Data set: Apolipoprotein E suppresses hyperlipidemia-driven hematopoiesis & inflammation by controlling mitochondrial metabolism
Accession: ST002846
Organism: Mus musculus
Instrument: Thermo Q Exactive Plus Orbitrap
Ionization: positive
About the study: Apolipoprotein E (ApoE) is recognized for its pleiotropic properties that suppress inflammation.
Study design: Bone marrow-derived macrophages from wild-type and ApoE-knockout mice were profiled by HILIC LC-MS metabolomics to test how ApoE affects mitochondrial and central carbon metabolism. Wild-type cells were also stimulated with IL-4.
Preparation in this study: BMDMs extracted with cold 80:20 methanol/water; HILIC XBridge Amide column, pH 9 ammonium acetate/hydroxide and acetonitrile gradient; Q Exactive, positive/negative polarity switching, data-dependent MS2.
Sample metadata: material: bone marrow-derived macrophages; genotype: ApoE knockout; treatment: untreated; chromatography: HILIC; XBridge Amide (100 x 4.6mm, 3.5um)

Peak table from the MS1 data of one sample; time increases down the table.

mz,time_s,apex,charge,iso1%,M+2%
751.787,367,8.1e4,-,-,-
755.272,369,1.4e5,-,-,-
740.732,369,8.3e4,-,-,-
764.474,371,1.6e5,-,-,-
748.504,371,1.6e5,-,-,-
756.469,371,1.1e5,-,-,-
742.010,371,9.6e4,-,-,-
748.464,372,1.6e5,-,-,-
754.253,372,1.1e5,-,-,-
744.029,374,1.3e5,-,-,-
729.326,374,1.3e5,-,-,-
740.458,374,1.2e5,-,-,-
748.924,374,9.5e4,-,-,-
789.688,374,7.4e4,-,-,-
759.053,376,1.4e5,-,-,-
758.706,377,1.4e5,-,-,-
751.986,377,1.3e5,-,-,-
801.046,377,1.1e5,-,-,-
748.985,377,1.1e5,-,-,-
774.613,377,1.1e5,-,-,-
757.882,379,1.6e5,-,-,-
760.176,379,1.3e5,-,-,-
750.756,379,7.6e4,-,-,-
738.160,381,1.2e5,-,-,-
743.930,382,1.7e5,-,-,-
775.989,382,1.3e5,-,-,-
775.105,384,1.4e5,-,-,-
779.582,384,1.3e5,-,-,-
767.575,384,1.1e5,-,-,-
206.027,384,1.1e5,-,-,-
146.019,386,3.7e5,-,-,-
146.165,386,1.8e5,-,-,-
146.117,389,5.2e5,-,-,-
202.969,389,2.3e5,-,-,-
764.572,389,1.9e5,-,-,-
186.995,389,1.8e5,-,-,-
787.424,389,1.2e5,-,-,-
791.059,389,1.1e5,-,-,-
120.966,391,7.4e5,-,-,-
104.992,391,7.4e5,-,-,-
